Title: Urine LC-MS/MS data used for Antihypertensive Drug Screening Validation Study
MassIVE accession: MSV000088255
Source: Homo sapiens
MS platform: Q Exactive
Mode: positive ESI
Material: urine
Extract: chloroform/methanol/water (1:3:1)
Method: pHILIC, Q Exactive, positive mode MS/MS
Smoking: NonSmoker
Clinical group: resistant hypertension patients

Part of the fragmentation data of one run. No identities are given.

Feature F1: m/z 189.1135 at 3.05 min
* 62.9819 211
* 64.9273 76
* 66.0341 403
* 107.0603 1000
* 145.1106 34
* 148.0867 445
* 189.1128 749

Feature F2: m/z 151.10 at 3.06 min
* 64.9275 581
* 69.8978 46
* 87.0479 33
* 89.0595 73
* 114.1397 36
* 123.9635 60
* 125.9802 47
* 127.9957 1000

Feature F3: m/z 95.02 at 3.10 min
* 53.9978 1000
* 54.0343 679
* 55.0419 25
* 67.0289 24
* 68.0496 28

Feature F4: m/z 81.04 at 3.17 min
* 53.9978 399
* 54.0343 1000

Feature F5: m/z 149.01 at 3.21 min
* 59.0493 35
* 62.9293 509
* 73.0649 46
* 121.9667 78
* 123.9819 23
* 125.9975 1000
* 149.0139 235

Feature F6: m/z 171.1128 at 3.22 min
* 55.0547 80
* 57.0578 85
* 72.0445 236
* 83.0851 50
* 83.9779 21
* 84.0810 42
* 89.0702 159
* 98.0970 30
* 108.0805 91
* 112.0758 25
* 114.0911 32
* 123.0625 20
* 125.1074 1000
* 126.0916 37
* 154.0867 48
* 171.1132 916

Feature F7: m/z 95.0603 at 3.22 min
* 53.9977 1000
* 54.0343 707
* 68.0496 30
* 95.0600 190

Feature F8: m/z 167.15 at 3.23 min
* 51.9321 39
* 70.0655 56
* 110.0838 69
* 125.0904 115
* 125.1077 111
* 167.1540 1000

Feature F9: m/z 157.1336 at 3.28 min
* 56.0657 28
* 70.0650 410
* 72.0804 134
* 88.0753 32
* 96.0811 247
* 113.1069 1000
* 114.0911 209
* 155.1407 37
* 157.1337 62

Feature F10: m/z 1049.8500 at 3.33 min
* 73.0282 21
* 89.0054 359
* 91.0017 129
* 105.0008 68
* 115.0217 129
* 117.0173 35
* 143.0163 1000
* 144.0194 203
* 145.0111 353
* 146.0151 26
* 161.0269 121
* 320.7568 23
* 329.2129 216
* 330.2164 136
* 331.2099 112
* 332.2136 22
* 386.1255 22
* 577.3044 25
* 739.9491 32
* 939.8726 23

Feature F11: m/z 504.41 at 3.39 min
* 55.0183 618
* 57.0700 45
* 61.8995 25
* 61.9749 24
* 73.0282 36
* 89.0055 411
* 104.9998 50
* 110.8403 32
* 115.0215 196
* 143.0163 1000
* 161.0269 58
* 416.6935 33
* 452.1781 39

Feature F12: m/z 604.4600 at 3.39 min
* 55.0183 701
* 65.0108 44
* 89.0054 387
* 101.0010 48
* 115.0215 241
* 117.9644 46
* 143.0161 1000
* 173.9813 46
* 365.2568 49
* 397.8049 48
* 528.0710 50

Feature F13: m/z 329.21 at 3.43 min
* 51.0404 27
* 55.0184 1000
* 64.9274 42
* 89.0057 333
* 98.9840 559
* 115.0215 170
* 143.0163 378
* 163.1347 36
* 169.2062 38
* 191.8784 139
* 282.8118 85

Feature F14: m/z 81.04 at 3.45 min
* 53.9978 442
* 54.0343 1000
* 61.9582 27

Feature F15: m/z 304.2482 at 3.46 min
* 53.0023 45
* 55.0544 120
* 69.0700 606
* 91.0543 21
* 111.1164 1000
* 199.1683 101

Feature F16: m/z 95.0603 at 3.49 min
* 53.9977 1000
* 54.0343 862
* 67.0289 33
* 95.0601 103

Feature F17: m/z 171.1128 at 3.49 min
* 55.0543 148
* 57.0578 59
* 69.0699 41
* 72.0446 385
* 81.0689 27
* 83.0851 39
* 84.0810 51
* 89.0707 175
* 98.8701 34
* 108.0805 57
* 112.0758 40
* 125.1077 1000
* 154.0867 31
* 171.1132 898

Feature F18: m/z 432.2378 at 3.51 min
* 53.0389 50
* 57.0332 31
* 65.0387 65
* 69.0335 67
* 91.0544 344
* 93.0700 157
* 105.0703 1000
* 113.0590 31
* 119.0498 805
* 121.0649 214
* 129.0544 34
* 135.0812 27
* 188.1546 29
* 217.0867 123
* 235.0966 50
* 249.1131 30
* 267.1215 30
* 330.1388 33

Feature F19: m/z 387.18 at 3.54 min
* 53.0390 105
* 65.0387 79
* 67.0544 36
* 69.0334 76
* 79.0545 114
* 83.0492 37
* 91.0543 293
* 93.0700 137
* 95.0496 73
* 103.0544 81
* 105.0701 1000
* 113.0601 30
* 119.0496 623
* 121.0643 106

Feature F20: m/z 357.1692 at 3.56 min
* 65.0387 115
* 67.0544 34
* 83.0492 31
* 91.0544 383
* 109.0645 33
* 119.0497 1000

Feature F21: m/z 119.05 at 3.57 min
* 59.0231 57
* 64.8991 57
* 65.0387 535
* 91.0543 1000
* 119.0496 600

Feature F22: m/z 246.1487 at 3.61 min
* 83.0492 24
* 94.0649 338
* 111.0441 1000
* 146.0604 214
* 158.0964 89
* 186.0908 189
* 204.1023 174
* 246.1485 225

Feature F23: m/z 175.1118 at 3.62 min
* 65.0386 123
* 79.0544 22
* 91.0543 416
* 105.0702 96
* 109.0645 22
* 116.0616 27
* 119.0497 1000
* 131.0860 122
* 175.1119 283

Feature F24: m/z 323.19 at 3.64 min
* 62.9293 294
* 91.0543 32
* 105.0702 25
* 119.0497 58
* 158.0531 29
* 169.8720 54
* 187.8826 1000
* 210.8988 114
* 276.8140 463
* 299.8322 252

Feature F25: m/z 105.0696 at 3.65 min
* 53.0389 146
* 79.0544 311
* 89.0779 30
* 103.0546 175
* 105.0702 1000

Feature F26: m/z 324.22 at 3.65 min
* 56.0541 46
* 62.9295 469
* 64.9274 144
* 125.0493 57
* 149.0247 253
* 171.0562 68
* 187.8824 737
* 189.8820 1000
* 210.8999 82
* 278.8123 805
* 300.8297 85
* 301.8319 333

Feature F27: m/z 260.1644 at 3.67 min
* 55.0183 30
* 67.0544 42
* 94.0649 360
* 95.0486 29
* 111.0442 1000
* 111.0798 32
* 113.0602 126
* 133.1208 29
* 139.0751 48
* 141.0544 128
* 146.0603 125
* 155.0711 29
* 183.1033 47
* 186.0910 160
* 204.1027 167
* 260.1631 72

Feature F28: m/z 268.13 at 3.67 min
* 65.0387 33
* 69.0335 38
* 91.0544 103
* 92.0573 82
* 98.9840 1000
* 116.9949 49
* 119.0486 178
* 120.0527 237

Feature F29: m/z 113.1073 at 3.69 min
* 53.0389 35
* 55.0546 25
* 56.0497 32
* 58.0655 84
* 65.0386 24
* 67.0543 243
* 68.0496 28
* 70.0655 1000
* 72.0810 50
* 79.0544 31
* 81.0571 45
* 85.0650 113
* 95.0495 93
* 95.0598 193
* 95.0855 25
* 96.0808 626
* 113.1068 381

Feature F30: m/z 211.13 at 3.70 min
* 55.0546 25
* 67.0544 41
* 79.0538 22
* 81.0696 48
* 83.0492 25
* 95.0855 42
* 98.9839 356
* 109.0644 129
* 111.0442 49
* 123.0805 1000
* 140.1263 22
* 151.0745 175
* 169.0848 106

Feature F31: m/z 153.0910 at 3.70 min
* 55.0546 98
* 91.0543 80
* 93.0700 255
* 95.0495 106
* 111.0808 1000
* 153.0919 184

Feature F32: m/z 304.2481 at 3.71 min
* 53.0024 49
* 55.0544 121
* 69.0700 656
* 83.0858 24
* 91.0544 34
* 111.1164 1000
* 199.1684 111

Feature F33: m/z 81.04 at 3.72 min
* 53.9979 457
* 54.0344 1000
* 58.9226 26
* 74.0559 23

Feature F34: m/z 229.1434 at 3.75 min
* 55.0547 183
* 67.0544 60
* 83.0491 1000
* 95.0855 58
* 103.0387 47
* 113.0237 55
* 113.0601 58
* 141.0909 186
* 151.0764 72
* 229.1401 41

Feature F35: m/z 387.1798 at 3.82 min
* 53.0390 77
* 65.0388 23
* 69.0335 52
* 79.0545 111
* 91.0543 106
* 93.0700 102
* 95.0495 25
* 103.0545 69
* 105.0702 1000
* 119.0497 120
* 121.0647 103

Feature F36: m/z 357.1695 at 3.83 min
* 65.0387 116
* 67.0544 23
* 83.0492 27
* 91.0543 347
* 93.0700 22
* 105.0702 31
* 109.0645 23
* 119.0496 1000

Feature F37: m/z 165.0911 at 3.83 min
* 55.0547 59
* 66.0340 294
* 67.0544 56
* 69.0335 71
* 79.0545 223
* 83.0607 204
* 91.0541 693
* 95.0855 142
* 96.0684 53
* 103.0536 71
* 104.0621 70
* 105.0705 388
* 107.0605 610
* 115.1151 52
* 117.0702 105
* 119.0855 260
* 123.0808 673
* 124.0867 363
* 129.0696 52
* 137.0959 81
* 147.0804 1000
* 148.0869 446
* 153.1099 52
* 153.8891 53
* 156.9731 60
* 165.0906 534

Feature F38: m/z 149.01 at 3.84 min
* 59.0493 37
* 62.9293 452
* 73.0649 47
* 107.9867 31
* 121.9667 44
* 125.9975 1000
* 138.8621 21
* 149.0134 160

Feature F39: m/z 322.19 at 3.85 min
* 55.0171 64
* 105.0640 45
* 105.0712 221
* 119.0497 48
* 121.9666 59
* 143.0082 80
* 143.0195 118
* 157.0490 284
* 158.1545 480
* 169.0851 61
* 172.1689 1000
* 173.1181 62
* 173.1721 112
* 183.1032 44
* 203.0916 229
* 207.1593 56
* 209.1187 113
* 210.8997 115
* 211.0974 161
* 212.0958 55
* 212.8979 125
* 237.1118 244
* 246.1488 55
* 267.1211 669
* 268.1262 118
* 277.1284 208
* 281.1007 108
* 322.1890 120

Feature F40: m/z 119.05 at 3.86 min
* 65.0388 393
* 84.0744 37
* 91.0544 1000
* 119.0486 376

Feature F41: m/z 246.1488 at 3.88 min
* 53.0389 30
* 94.0650 383
* 111.0443 1000
* 146.0604 238
* 158.0965 86
* 186.0911 195
* 204.1027 181
* 246.1479 164

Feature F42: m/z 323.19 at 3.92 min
* 62.9294 298
* 119.0498 20
* 169.8721 50
* 187.8828 1000
* 210.8999 74
* 276.8139 510
* 276.8452 21
* 299.8318 269

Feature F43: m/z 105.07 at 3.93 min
* 53.0389 118
* 79.0538 285
* 79.9412 46
* 103.0536 114
* 105.0703 1000

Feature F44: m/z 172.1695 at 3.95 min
* 53.0026 13
* 57.0701 76
* 60.0449 190
* 74.0964 12
* 116.1068 206
* 120.0552 7
* 130.1587 141
* 172.1693 1000

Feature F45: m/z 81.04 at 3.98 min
* 53.9978 348
* 54.0343 1000

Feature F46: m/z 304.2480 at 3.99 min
* 53.0024 59
* 55.0547 97
* 69.0700 708
* 91.0543 35
* 111.1164 1000
* 115.0542 51
* 199.1686 116
* 201.0556 64

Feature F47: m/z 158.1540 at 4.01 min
* 53.0026 26
* 57.0702 161
* 102.0910 395
* 146.0888 13
* 158.1549 1000

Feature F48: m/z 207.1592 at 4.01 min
* 53.0026 55
* 55.0547 26
* 57.0700 25
* 59.0494 242
* 73.0649 1000
* 89.0595 195
* 101.0964 22
* 124.0880 49
* 131.1074 25
* 148.0869 20
* 165.1130 21

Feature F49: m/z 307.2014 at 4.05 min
* 55.0183 34
* 55.0547 171
* 79.0545 37
* 83.0858 92
* 91.0543 39
* 94.0649 28
* 105.0703 57
* 107.0729 109
* 108.0803 114
* 109.0882 34
* 119.0855 34
* 121.0887 37
* 122.0970 927
* 126.0917 56
* 164.1070 112
* 182.1176 1000
* 247.1810 206
* 307.2044 73

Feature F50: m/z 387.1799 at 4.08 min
* 53.0390 82
* 65.0387 22
* 69.0336 59
* 79.0539 114
* 83.0493 21
* 91.0544 119
* 93.0700 98
* 95.0494 26
* 103.0545 66
* 105.0702 1000
* 119.0497 155
* 121.0647 103

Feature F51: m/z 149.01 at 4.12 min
* 59.0494 40
* 62.9294 402
* 73.0650 79
* 105.0335 25
* 121.0647 34
* 121.9667 76
* 125.9977 1000
